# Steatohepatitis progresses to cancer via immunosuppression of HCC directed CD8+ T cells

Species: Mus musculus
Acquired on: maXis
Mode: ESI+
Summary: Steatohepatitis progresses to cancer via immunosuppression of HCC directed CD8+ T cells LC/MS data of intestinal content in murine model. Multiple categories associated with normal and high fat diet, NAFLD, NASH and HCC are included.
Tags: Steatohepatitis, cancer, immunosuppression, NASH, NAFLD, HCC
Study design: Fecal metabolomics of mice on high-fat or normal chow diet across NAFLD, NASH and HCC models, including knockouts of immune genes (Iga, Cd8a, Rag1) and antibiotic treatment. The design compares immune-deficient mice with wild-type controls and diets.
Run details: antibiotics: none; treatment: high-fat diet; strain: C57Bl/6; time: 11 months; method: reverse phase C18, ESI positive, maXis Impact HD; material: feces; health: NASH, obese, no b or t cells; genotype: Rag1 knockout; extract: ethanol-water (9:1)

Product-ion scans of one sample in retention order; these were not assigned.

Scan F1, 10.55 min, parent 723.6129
+++ (> 40 %): [365.3046]
++ (10–40 %): [363.2895,366.3065]
+ (≤ 10 %): [133.0863,184.0760,363.2522,364.2910,367.3085,379.2809,381.2994,383.3007,427.1753,428.1833,495.2609,542.4841,666.4907,685.4305,721.3878]

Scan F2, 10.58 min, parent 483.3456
+++ (> 40 %): [483.3466]
++ (10–40 %): [481.3644]
+ (≤ 10 %): [75.0416,140.0679,169.1549,171.1215,180.0630,201.0928,203.0715,236.1287,278.0558,292.2350,342.1191,351.2165,473.7632,478.2393,480.3306,481.5530]

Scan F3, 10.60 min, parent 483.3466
+++ (> 40 %): [483.3466]
++ (10–40 %): [481.3651]
+ (≤ 10 %): [90.0546,113.0952,140.0690,168.0792,184.1158,203.0679,219.0401,237.7700,242.1899,378.2926,410.8317,443.4235,463.3730,480.3104,481.2586,481.3193]

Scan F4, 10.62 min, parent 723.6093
+++ (> 40 %): [365.3036]
++ (10–40 %): [363.2878,366.3073,381.2981]
+ (≤ 10 %): [363.2430,364.2912,365.2466,367.3047,382.3044,685.4321,721.5020]

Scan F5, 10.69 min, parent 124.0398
+++ (> 40 %): [124.0388]
++ (10–40 %): [83.0592]

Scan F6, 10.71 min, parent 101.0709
+++ (> 40 %): [99.5312]

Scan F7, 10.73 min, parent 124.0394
+++ (> 40 %): [124.0392,124.0875]
++ (10–40 %): [123.0956]
+ (≤ 10 %): [123.0559]

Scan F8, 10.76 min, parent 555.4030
+++ (> 40 %): [555.4029]
++ (10–40 %): [553.3806]
+ (≤ 10 %): [95.0848,155.1831,187.0305,211.1559,275.1362,282.2802,378.3055,430.4470,499.3449,517.2905,552.3794,552.4357,552.5420,553.2497,553.5522,553.8657]

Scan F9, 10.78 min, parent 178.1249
+++ (> 40 %): [178.1240]
++ (10–40 %): [119.0477]
+ (≤ 10 %): [139.0953]

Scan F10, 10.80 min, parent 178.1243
+++ (> 40 %): [178.1254]
++ (10–40 %): [91.0517,119.0489]
+ (≤ 10 %): [119.0350,151.0829]

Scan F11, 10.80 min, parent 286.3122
+++ (> 40 %): [85.1037,97.0611,137.1354,159.1168,177.0730,182.0778,212.2082,284.3038]
++ (10–40 %): [220.1591]

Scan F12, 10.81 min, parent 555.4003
+++ (> 40 %): [555.4020]
++ (10–40 %): [553.3837]
+ (≤ 10 %): [116.0687,121.1011,133.1003,143.0877,145.1026,191.1452,266.0853,282.2780,300.2895,367.3735,499.2735,499.3391,500.3528,519.3414,524.4207,552.4350]

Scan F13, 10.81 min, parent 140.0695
+++ (> 40 %): [140.0707]
++ (10–40 %): [121.0775]

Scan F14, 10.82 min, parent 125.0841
+++ (> 40 %): [80.0464,83.0620,93.9567,107.0634,115.9661]

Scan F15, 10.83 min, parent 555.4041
+++ (> 40 %): [555.4019]
++ (10–40 %): [553.3897]
+ (≤ 10 %): [109.0982,116.0723,204.1102,254.0726,277.2222,282.2752,287.2025,298.3083,300.2967,465.3127,517.4288,537.3357,552.3795,552.4324,553.4828,553.8577]

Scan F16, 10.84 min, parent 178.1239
+++ (> 40 %): [178.1266]
++ (10–40 %): [119.0497]
+ (≤ 10 %): [120.0526,136.0889,136.9202,161.0656,161.9621]

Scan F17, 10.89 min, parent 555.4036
+++ (> 40 %): [555.4009]
++ (10–40 %): [553.3813]
+ (≤ 10 %): [129.0951,140.0715,167.1115,201.1299,237.1797,252.2752,277.1404,282.2758,300.2938,305.2896,440.3547,497.3154,499.3327,520.3475,540.4876,552.4036]

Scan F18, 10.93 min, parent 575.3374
+++ (> 40 %): [352.2509,573.4535,575.3355]
++ (10–40 %): [81.0679,125.0962,252.2742,279.2338,334.2404,335.2485,353.2555,541.4605,555.4396,557.4586,559.4638,561.4954,572.4013,573.2784,573.3713]

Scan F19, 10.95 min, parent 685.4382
+++ (> 40 %): [685.4349]
++ (10–40 %): [682.4196]
+ (≤ 10 %): [81.0680,135.1204,299.1979,327.0753,393.3805,527.2618,547.4559,571.4744,653.5437,682.4799,682.5707,682.6277,683.3575,683.4265,683.5099,683.5593]

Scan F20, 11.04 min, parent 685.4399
+++ (> 40 %): [685.4398]
+ (≤ 10 %): [80.9139,86.0945,103.0429,118.0855,132.1003,197.1192,235.1309,291.1675,319.2150,355.2673,497.2790,575.5194,620.4698,682.3906,682.4688,683.4479,683.4841]

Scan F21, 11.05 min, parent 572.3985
+++ (> 40 %): [149.1345,197.0807,334.2382,569.3597,569.4115]
++ (10–40 %): [109.1032,123.1190,263.1296,279.2322,303.2364,352.2519,355.2306,359.2917,555.3617,555.4552,556.4379,557.4596,570.4179]

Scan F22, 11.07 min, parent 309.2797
+++ (> 40 %): [193.1617,291.1691,291.2643,309.2831]
++ (10–40 %): [97.0668,128.9210,129.0414,147.1179,151.1080,161.1307,167.1815,207.1742,207.2122,209.1915,213.1230,235.0918,273.2495,307.1799]

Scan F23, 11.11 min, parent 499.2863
+++ (> 40 %): [499.2874]
+ (≤ 10 %): [109.1009,166.1712,175.0801,202.0981,219.1821,232.0773,233.0705,273.1877,281.1287,289.1288,291.1478,398.2224,443.2258,444.2473,446.2465,452.3954,497.3599]

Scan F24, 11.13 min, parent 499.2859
+++ (> 40 %): [499.2866]
+ (≤ 10 %): [85.9634,144.0798,149.0576,202.0999,203.1065,219.1734,232.0640,265.1281,315.1439,385.1426,430.2542,443.1706,443.2242,444.2295,485.4109,496.3535,497.3542]

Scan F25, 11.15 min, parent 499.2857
+++ (> 40 %): [499.2839]
+ (≤ 10 %): [136.0878,172.8042,188.0840,202.0970,219.1764,223.1578,233.0577,439.2693,440.3058,442.2136,443.2211,444.2311,445.2273,458.3798,496.2551,497.2649,497.3618]

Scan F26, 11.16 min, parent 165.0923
+++ (> 40 %): [165.0936]
++ (10–40 %): [120.0807,122.0723,124.0890,137.0935]
+ (≤ 10 %): [79.0517,146.1048,148.0769]

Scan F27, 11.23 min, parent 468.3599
+++ (> 40 %): [468.3570]
+ (≤ 10 %): [121.1053,124.0397,161.1305,175.0790,183.0397,186.0677,203.1547,203.1770,266.2900,343.1860,373.2392,396.2331,465.3569,466.3041,466.3810,466.4308,466.4900]

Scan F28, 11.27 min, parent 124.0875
+++ (> 40 %): [124.0882]
++ (10–40 %): [80.0489]

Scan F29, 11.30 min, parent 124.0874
+++ (> 40 %): [124.0392,124.0870]
++ (10–40 %): [123.0902]
+ (≤ 10 %): [124.1125]

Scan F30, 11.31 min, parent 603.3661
+++ (> 40 %): [603.3669]
++ (10–40 %): [600.4653,601.4818]
+ (≤ 10 %): [101.0777,119.0847,131.0854,197.0838,279.2375,309.1239,375.3256,401.3403,559.3673,584.4821,585.4948,587.5032,600.3693,601.3471,601.3821]

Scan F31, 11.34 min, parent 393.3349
+++ (> 40 %): [393.3352]
++ (10–40 %): [391.3166]
+ (≤ 10 %): [101.0302,123.0834,137.0816,138.0910,149.9462,153.0517,173.0835,203.0744,236.2112,336.1540,347.3044,377.3362,391.1796,391.2003,391.2841,391.3572]

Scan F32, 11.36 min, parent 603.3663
+++ (> 40 %): [603.3669]
++ (10–40 %): [600.4675,601.4751]
+ (≤ 10 %): [175.1466,249.1439,287.2047,289.2028,307.2730,344.2192,469.1766,559.4109,582.4521,583.4789,599.4650,600.3875,601.2350,601.3442,601.3969]

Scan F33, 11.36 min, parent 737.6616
+++ (> 40 %): [367.3190,393.3365]
++ (10–40 %): [394.3379]
+ (≤ 10 %): [184.0731,368.3253,391.3174,464.2818,734.5656,734.6378,735.5851]

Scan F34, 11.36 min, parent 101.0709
+++ (> 40 %): [100.0760,101.0709]
++ (10–40 %): [100.5091]

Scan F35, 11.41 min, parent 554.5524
+++ (> 40 %): [554.5536]
++ (10–40 %): [275.1649,282.2832,286.2753,300.2923]
+ (≤ 10 %): [219.0971,264.2725,270.2836,276.1665,298.3115,301.3026,328.3197,349.3156,359.2495,551.3239,551.3956,551.4547,552.5349]

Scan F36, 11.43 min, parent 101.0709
+++ (> 40 %): [101.0703]
++ (10–40 %): [89.0002]

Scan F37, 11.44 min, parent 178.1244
+++ (> 40 %): [178.1247]
++ (10–40 %): [85.0440,119.0482,135.9194]
+ (≤ 10 %): [120.0640,137.9644,155.9740]

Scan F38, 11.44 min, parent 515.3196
+++ (> 40 %): [515.3164]
++ (10–40 %): [513.3005]
+ (≤ 10 %): [202.0910,213.0960,233.0589,234.0670,235.0605,235.0823,291.1474,385.2872,385.3427,459.2573,460.2576,462.2664,512.3863,512.5132,513.3849,513.7081]

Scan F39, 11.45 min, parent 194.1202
+++ (> 40 %): [194.1196]
++ (10–40 %): [135.0438]
+ (≤ 10 %): [124.9540,142.0690,152.0936,153.0612,153.0861]

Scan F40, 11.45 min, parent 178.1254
+++ (> 40 %): [178.1233]
++ (10–40 %): [119.0492]
+ (≤ 10 %): [100.9548,130.0916,135.9176]

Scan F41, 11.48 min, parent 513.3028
+++ (> 40 %): [513.3030]
+ (≤ 10 %): [87.1064,202.0997,220.1071,232.0698,234.0790,248.1739,291.1412,397.2168,457.2411,458.2420,459.2436,495.3989,510.3602,510.8534,511.2770,511.3378,511.3723]

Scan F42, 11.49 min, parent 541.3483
+++ (> 40 %): [541.3507]
++ (10–40 %): [234.0862,282.2800,300.2906]
+ (≤ 10 %): [175.0761,233.0797,235.0945,252.2684,264.2724,265.2748,270.2742,280.2387,284.2971,301.3020,538.3278,538.3948,539.3723,539.4147]

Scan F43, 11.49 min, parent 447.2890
+++ (> 40 %): [187.0357,447.2883]
++ (10–40 %): [165.0941,429.3749]
+ (≤ 10 %): [83.0875,119.0820,123.0849,149.1035,151.0778,155.0117,163.0751,177.0891,307.2575,307.2988,404.0481,427.3640,445.3260,445.4292]

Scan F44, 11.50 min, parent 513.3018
+++ (> 40 %): [513.3023]
+ (≤ 10 %): [202.0987,232.0702,457.2378,458.2417,510.3460,511.3467]

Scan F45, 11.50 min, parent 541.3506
+++ (> 40 %): [541.3513]
++ (10–40 %): [234.0866,282.2833,300.2909]
+ (≤ 10 %): [95.0861,175.0761,235.0940,252.2711,264.2706,270.2830,271.3011,283.2798,284.2920,522.5261,538.3120,538.4128,539.3172,539.3709]

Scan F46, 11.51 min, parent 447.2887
+++ (> 40 %): [187.0376,447.2893]
++ (10–40 %): [151.0727,165.0928,188.0404,273.2583,417.3758,445.3284]
+ (≤ 10 %): [83.0826,137.0974,170.9957,176.0464,177.1000,185.0076,333.2897,429.0742,429.3694,437.4317]

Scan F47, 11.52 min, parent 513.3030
+++ (> 40 %): [513.3025]
+ (≤ 10 %): [202.0988,457.2436,458.2409,510.3526,511.3813]

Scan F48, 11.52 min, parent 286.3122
+++ (> 40 %): [286.3139]
++ (10–40 %): [85.1015,185.0652,211.2068,263.8907]
+ (≤ 10 %): [97.0987,140.9930,209.0818,229.1031,233.1762,251.9118,262.9028,283.8959,284.2928]

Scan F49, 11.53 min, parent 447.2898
+++ (> 40 %): [187.0381,447.2900]
++ (10–40 %): [183.0424,188.0405,430.3791,445.3824]
+ (≤ 10 %): [99.0430,158.1062,165.0876,175.1040,191.1442,205.0185,265.0619,295.2378,332.2479,403.3178,429.3738,445.2359]

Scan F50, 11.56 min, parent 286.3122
+++ (> 40 %): [286.3148]
++ (10–40 %): [159.1236,195.0579,227.1536,262.0971,284.1823,284.2916]
+ (≤ 10 %): [116.9752,190.0025,256.8718,258.8429,283.9305]

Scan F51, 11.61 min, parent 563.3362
+++ (> 40 %): [563.3336]
++ (10–40 %): [264.2705,561.4907]
+ (≤ 10 %): [151.1125,252.2686,270.2846,282.2875,300.2945,301.2814,405.3692,543.4800,544.4761,545.4967,548.5546,549.5428,560.4023,560.4815,561.3973]

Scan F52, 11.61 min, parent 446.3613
+++ (> 40 %): [446.3632]
+ (≤ 10 %): [81.0671,132.1029,134.0624,142.0628,177.0947,187.0418,191.1438,192.1156,231.1481,261.1967,287.0728,346.2829,401.3860,403.3576,428.3546,428.3918,429.3711]

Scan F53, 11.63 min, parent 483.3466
+++ (> 40 %): [483.3452]
+ (≤ 10 %): [75.0422,81.0709,143.0010,147.0889,174.1457,184.0672,185.0174,215.1845,240.2731,261.1099,296.1966,297.2208,303.1026,361.1678,480.3818,480.5550,481.2750]

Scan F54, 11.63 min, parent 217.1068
+++ (> 40 %): [217.1045]
++ (10–40 %): [171.8975,183.1359]
+ (≤ 10 %): [215.1673]

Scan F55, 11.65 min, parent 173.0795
+++ (> 40 %): [173.0787]
++ (10–40 %): [130.0582,134.9675]
+ (≤ 10 %): [132.0975]

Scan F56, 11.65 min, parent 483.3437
+++ (> 40 %): [483.3447]
++ (10–40 %): [480.5456]
+ (≤ 10 %): [99.1162,204.0763,235.1399,280.2373,351.1361,364.1193,371.2897,440.3791,446.3562,462.9058,464.3643,464.4015,466.3654,468.3091,480.2155,480.3820]

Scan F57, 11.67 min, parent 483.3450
+++ (> 40 %): [483.3444]
++ (10–40 %): [480.5532,481.5518]
+ (≤ 10 %): [95.0854,124.1214,128.0180,197.1391,199.1073,212.0774,337.3278,340.8360,343.2599,365.1237,389.3737,391.3509,462.4276,465.3415,466.3370]

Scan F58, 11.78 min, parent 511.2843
+++ (> 40 %): [142.9403]
++ (10–40 %): [508.5825,511.2785]
+ (≤ 10 %): [135.1175,142.0043,144.9411,160.9484,256.2587,259.1774,317.2469,318.7990,328.2453,345.1810,424.1923,491.4039,503.2558,509.3244,509.3651]

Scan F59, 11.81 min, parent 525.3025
+++ (> 40 %): [525.3013]
++ (10–40 %): [468.2283,469.2403,523.3839]
+ (≤ 10 %): [202.0876,216.0211,233.0642,273.0913,279.2011,282.1532,334.2713,371.2861,412.1711,470.2475,485.3619,487.3798,505.4194,522.6042]

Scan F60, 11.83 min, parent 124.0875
+++ (> 40 %): [124.0876]
+ (≤ 10 %): [106.8982]

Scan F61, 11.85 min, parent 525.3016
+++ (> 40 %): [463.3770,485.3624,525.2972]
++ (10–40 %): [464.3864,486.3628]
+ (≤ 10 %): [139.0746,177.1724,178.0028,178.1715,233.0597,347.3328,391.3730,392.4057,417.3737,453.3129,466.3787,504.8212,523.4442]

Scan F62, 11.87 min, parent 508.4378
+++ (> 40 %): [142.9381,463.3785]
++ (10–40 %): [139.0769,319.3055,464.3783]
+ (≤ 10 %): [99.0472,127.0753,160.9534,163.1482,176.1172,264.2592,373.3179,399.3648,417.3761,445.3669,446.3734,465.3754,508.4343]

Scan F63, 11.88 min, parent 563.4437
+++ (> 40 %): [101.0708]
++ (10–40 %): [561.4878]
+ (≤ 10 %): [95.0856,102.0716,102.1297,109.0995,264.2722,293.2498,333.2747,463.3737,525.4640,543.4669,545.4899,548.5403,560.3788,560.4628,560.4858,561.3927]

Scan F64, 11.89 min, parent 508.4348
+++ (> 40 %): [463.3804]
++ (10–40 %): [127.0785,142.9387,464.3833]
+ (≤ 10 %): [97.0987,125.0584,133.0970,139.0776,167.0675,179.1122,193.1655,319.2998,373.3125,417.3766,445.3655,446.3788,463.3322,505.3214]

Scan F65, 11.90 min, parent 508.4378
+++ (> 40 %): [463.3819]
++ (10–40 %): [127.0776,139.0759,142.9392,445.3764,464.3805]
+ (≤ 10 %): [125.0609,125.1353,140.0159,256.2687,347.3328,417.3676,418.3782,447.3726,465.3925,491.4094,505.3202,506.4413]

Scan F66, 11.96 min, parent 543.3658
+++ (> 40 %): [543.3690]
++ (10–40 %): [540.5335]
+ (≤ 10 %): [84.0802,159.0818,183.1363,223.0305,234.0855,257.2389,279.2428,300.2885,417.3287,429.3813,446.4199,529.4362,540.4046,541.4084,541.4640,541.5374]

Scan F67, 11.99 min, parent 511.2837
+++ (> 40 %): [142.9393,463.3813,511.2855]
++ (10–40 %): [127.0741,160.9512,177.0921,207.1773,279.2338,317.2522,418.3843,445.3690,464.3815,465.3793,508.5496,508.5971,509.3522]
+ (≤ 10 %): [137.1316,399.3599]

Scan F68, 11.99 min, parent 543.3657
+++ (> 40 %): [543.3666]
++ (10–40 %): [540.4091,540.5347]
+ (≤ 10 %): [83.0871,159.1190,233.1522,234.0809,235.1000,269.2320,282.2811,300.2905,417.3338,504.5027,525.3821,540.4506,541.3191,541.3813,541.4481]

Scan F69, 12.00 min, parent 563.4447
+++ (> 40 %): [101.0709,561.4924]
++ (10–40 %): [264.2685,545.4875,560.4738]
+ (≤ 10 %): [102.1244,137.1152,258.1545,265.2719,282.2786,307.2646,528.4789,530.5370,543.4823,544.4814,548.5261,560.3726,561.3799]

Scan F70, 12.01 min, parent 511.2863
+++ (> 40 %): [142.9390,463.3791]
++ (10–40 %): [139.0761,279.2314,445.3674,464.3809,465.3845,508.5508,508.5810,509.3211]
+ (≤ 10 %): [127.0785,160.9459,207.1759,284.2779,284.2994,417.3703,457.4337,511.2884]

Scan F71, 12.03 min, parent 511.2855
+++ (> 40 %): [142.9386,463.3743]
++ (10–40 %): [127.0756,139.0696,153.0973,347.3270,417.3692,446.3757,464.3820,508.4310,508.5420,508.5732,509.3162,511.2875]
+ (≤ 10 %): [142.8788,445.3739,508.5150,509.4358]

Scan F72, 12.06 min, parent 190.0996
+++ (> 40 %): [190.0995]
+ (≤ 10 %): [116.0758,118.0834,121.9722,125.0734,131.9680,147.9336,148.0879,149.1093,149.9349,158.9698,164.0832,165.9439,173.0327]

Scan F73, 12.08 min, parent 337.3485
+++ (> 40 %): [337.3477]
++ (10–40 %): [95.0879,107.0674,135.9724,301.6774]
+ (≤ 10 %): [106.0665,123.1142,137.1388,151.1506,153.0420,165.1640,212.1983,278.0838,293.1148,295.2422,303.2979,309.2188,335.1421]

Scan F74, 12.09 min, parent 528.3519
+++ (> 40 %): [220.0769,525.3053,528.3452]
++ (10–40 %): [146.9106,202.0916,206.0604,210.0538,212.8429,250.0954,264.1060,279.2323,379.2001,469.2427,485.3519,486.3595,526.3030,526.3384,526.4026]
